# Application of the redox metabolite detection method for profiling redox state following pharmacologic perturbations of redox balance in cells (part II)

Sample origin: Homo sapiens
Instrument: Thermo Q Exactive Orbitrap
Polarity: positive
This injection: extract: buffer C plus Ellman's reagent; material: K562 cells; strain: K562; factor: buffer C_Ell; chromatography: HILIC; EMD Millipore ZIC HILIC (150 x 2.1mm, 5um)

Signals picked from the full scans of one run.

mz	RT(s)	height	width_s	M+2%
102.055	585	4.8e6	13	-
184.059	585	2.8e6	13	-
184.141	585	2.4e6	9	-
427.105	585	2.4e6	17	-
184.095	585	1.3e6	11	-
176.055	588	3.7e6	13	-
158.044	588	1.3e6	11	-
184.088	588	1.1e6	21	-
184.066	590	8.6e6	11	-
395.160	590	1.7e6	21	-
176.103	592	3.9e6	15	-
159.076	592	3.7e6	13	-
688.133	594	9.4e6	15	10
74.096	594	2.7e6	17	-
88.039	594	2.3e6	9	-
710.116	594	1.6e6	11	-
162.076	594	1.4e6	11	-
505.068	596	1.3e8	15	7
134.045	596	2.0e7	11	-
262.050	596	6.5e6	47	-
146.165	596	4.1e6	11	-
116.034	596	2.7e6	11	-
156.076	598	7.7e6	15	-
306.074	598	3.5e6	13	7
527.051	598	2.3e6	13	10
173.021	598	2.2e6	11	-
428.035	605	5.9e6	15	-
489.114	605	2.5e6	13	-
716.103	605	2.5e6	11	14
212.043	609	9.2e7	13	1
423.078	609	1.5e7	11	2
395.108	609	8.3e6	13	2
132.076	609	7.5e6	13	-
114.066	609	2.6e6	15	-
634.113	609	2.4e6	9	-
276.118	609	1.7e6	15	-
445.060	609	1.1e6	13	-
245.112	611	2.5e6	13	-
819.123	611	1.6e6	13	8
184.083	611	1.3e6	19	-
608.088	613	1.1e7	15	5
204.086	613	5.1e6	13	-
105.110	613	1.8e6	15	-
138.055	613	1.4e6	15	-
104.107	618	3.4e7	17	-
156.076	618	5.4e6	13	-
630.070	618	1.1e6	17	-
114.091	618	1.0e6	30	-
131.118	620	1.3e6	22	-
130.050	622	2.2e6	26	-
231.097	624	1.0e6	13	-
241.030	626	1.5e6	13	-
104.107	629	1.4e7	7	-
146.165	629	7.0e6	13	-
122.071	629	2.5e6	22	-
265.111	631	1.5e7	22	4
144.048	631	1.1e6	22	-
136.062	639	1.4e6	22	-
204.086	639	1.1e6	15	-
335.073	644	1.7e6	13	-
245.056	644	1.3e6	11	-
223.074	646	1.9e7	13	4
98.984	648	1.2e6	15	-
203.052	650	2.2e7	11	1
279.047	650	6.7e6	11	2
198.097	650	4.9e6	13	-
383.115	650	2.7e6	11	-
130.050	650	2.4e6	41	-
243.026	650	1.8e6	13	-
244.078	650	1.8e6	11	-
283.018	650	1.6e6	17	-
171.112	652	1.8e6	172	-
273.036	655	1.6e6	13	-
212.095	657	2.2e7	50	-
725.924	657	1.1e6	19	20
337.171	659	1.3e6	17	-
529.970	661	1.0e7	17	16
627.948	661	1.7e6	19	16
348.069	661	1.6e6	24	-
508.002	663	4.7e7	17	3
136.061	663	3.5e6	11	-
570.998	663	3.0e6	17	16
213.098	663	1.6e6	54	-
428.036	663	1.3e6	22	-
405.008	668	7.1e6	15	3
584.088	668	3.0e6	15	5
422.035	668	2.4e6	13	-
291.129	670	1.2e7	13	1
175.144	672	2.2e6	15	-
305.097	678	1.3e7	11	2
350.155	678	7.9e6	11	2
148.060	678	3.7e6	13	-
225.015	678	1.2e6	11	-
375.114	681	4.1e6	13	2
327.079	681	2.5e6	11	-
283.018	681	1.3e6	13	-
242.641	683	4.6e6	13	-
74.096	683	3.3e6	150	-
277.102	683	2.2e6	11	-
203.150	685	8.5e6	20	-
187.000	685	1.1e6	17	-
156.076	691	2.3e6	22	-
146.165	707	1.3e6	35	-
263.087	718	1.7e6	15	-
506.943	720	2.3e6	17	17
484.975	722	6.9e6	17	3
502.001	722	4.1e6	17	4
322.992	726	7.0e6	15	2
341.002	726	3.1e6	15	3
147.076	729	2.5e6	11	-
362.984	729	1.7e6	15	-
189.159	731	5.1e6	22	-
309.128	733	1.3e6	13	-
505.959	739	1.0e6	20	-
483.991	742	3.0e6	17	4
116.070	746	6.2e6	22	-
133.097	746	5.0e6	20	-
115.086	746	2.0e6	20	-
156.076	755	1.6e6	72	-
243.964	766	1.4e6	20	4
161.128	768	4.3e6	20	-
405.008	779	1.1e6	15	3
523.997	785	1.7e6	22	4
129.138	805	1.1e6	17	-
137.071	809	2.3e7	33	-
169.094	809	1.6e6	24	-
147.112	811	2.8e7	20	1
130.086	811	1.4e7	20	-
358.200	811	2.3e6	17	4
246.180	814	1.8e6	20	-
322.076	816	4.8e6	15	2
344.058	816	1.9e6	15	-
175.119	820	1.4e6	11	-
175.109	840	1.5e6	19	-
197.100	842	2.8e6	37	-
74.096	844	2.3e6	13	-
130.097	844	1.6e6	11	-
175.119	846	3.3e8	13	-
371.211	846	4.4e6	24	-
545.325	846	1.0e6	17	-
349.229	848	1.3e7	19	1
176.116	848	4.6e6	24	-
158.092	848	2.6e6	24	-
175.111	848	2.4e6	13	-
523.341	848	2.0e6	17	-
116.070	848	1.4e6	24	-
386.206	851	3.6e6	28	-
175.112	851	2.4e6	17	-
185.127	851	1.8e6	24	-
175.126	851	1.8e6	19	-
129.138	851	1.2e6	46	-
175.127	857	1.2e6	22	-
74.096	866	2.8e6	247	-
129.138	866	1.1e6	94	-
189.134	879	1.4e6	22	-
118.086	931	2.5e6	109	-
276.195	934	3.3e6	530	-
158.165	999	2.2e6	44	-
158.165	1008	2.5e6	48	-
129.138	1085	1.1e6	15	-
128.953	1107	1.2e6	50	-
128.948	1135	1.3e6	11	-
742.755	1137	1.2e6	21	-
760.791	1137	1.1e6	21	-
128.953	1139	2.1e8	26	1
234.917	1139	7.9e7	23	1
274.909	1139	6.6e7	23	-
340.881	1139	3.9e7	23	2
380.873	1139	2.5e7	19	2
168.946	1139	2.4e7	23	-
446.845	1139	2.1e7	19	3
486.837	1139	1.1e7	19	5
552.809	1139	1.1e7	19	3
318.899	1139	9.3e6	23	2
424.863	1139	8.8e6	19	2
636.791	1139	4.3e6	19	4
592.801	1139	4.3e6	19	-
614.809	1139	3.5e6	19	-
314.902	1139	3.1e6	19	-
676.809	1139	2.9e6	19	-
764.736	1139	1.6e6	17	7
782.773	1139	1.5e6	21	-
420.866	1139	1.5e6	21	-
435.854	1139	1.3e6	21	-
548.864	1139	1.3e6	19	-
826.737	1139	1.3e6	17	-
541.819	1139	1.2e6	21	-
354.894	1139	1.1e6	21	-
822.791	1139	1.1e6	19	-
402.881	1141	7.9e6	23	3
508.845	1141	4.8e6	19	3
208.938	1141	4.8e6	23	-
530.828	1141	4.7e6	19	-
658.773	1141	4.3e6	19	4
296.917	1141	4.3e6	26	-
592.827	1141	3.7e6	19	-
486.863	1141	3.5e6	23	-
570.845	1141	3.3e6	19	3
252.927	1141	3.2e6	23	-
464.881	1141	2.8e6	21	-
698.790	1141	2.5e6	19	5
358.891	1141	2.3e6	19	-
720.773	1141	2.3e6	19	-
654.827	1141	2.3e6	21	-
74.096	1141	1.9e6	11	-
804.756	1141	1.6e6	17	-
128.958	1141	1.6e6	21	-
128.957	1141	1.5e6	19	-
698.764	1141	1.5e6	19	-
632.845	1141	1.3e6	23	-
380.899	1141	1.3e6	23	-
738.810	1141	1.2e6	21	-
581.836	1141	1.1e6	21	-
716.828	1141	1.0e6	21	-
526.882	1143	1.8e6	19	-
234.076	1148	1.3e6	41	-
129.138	1161	1.3e6	100	-
144.927	1171	4.1e6	13	7
94.929	1178	3.0e6	7	-
160.901	1180	7.8e6	9	15
250.050	1182	2.4e6	37	7
298.813	1182	2.0e6	22	30
216.867	1182	1.1e6	22	-
94.929	1185	7.0e6	9	-
176.875	1187	3.5e7	20	22
232.841	1187	2.4e6	20	-
314.786	1189	4.3e6	20	37
276.831	1189	1.5e6	20	32
370.753	1189	1.4e6	20	-
376.787	1189	1.3e6	20	35
96.928	1189	1.1e6	22	-
94.929	1191	7.2e6	13	-
160.901	1213	2.0e6	15	-
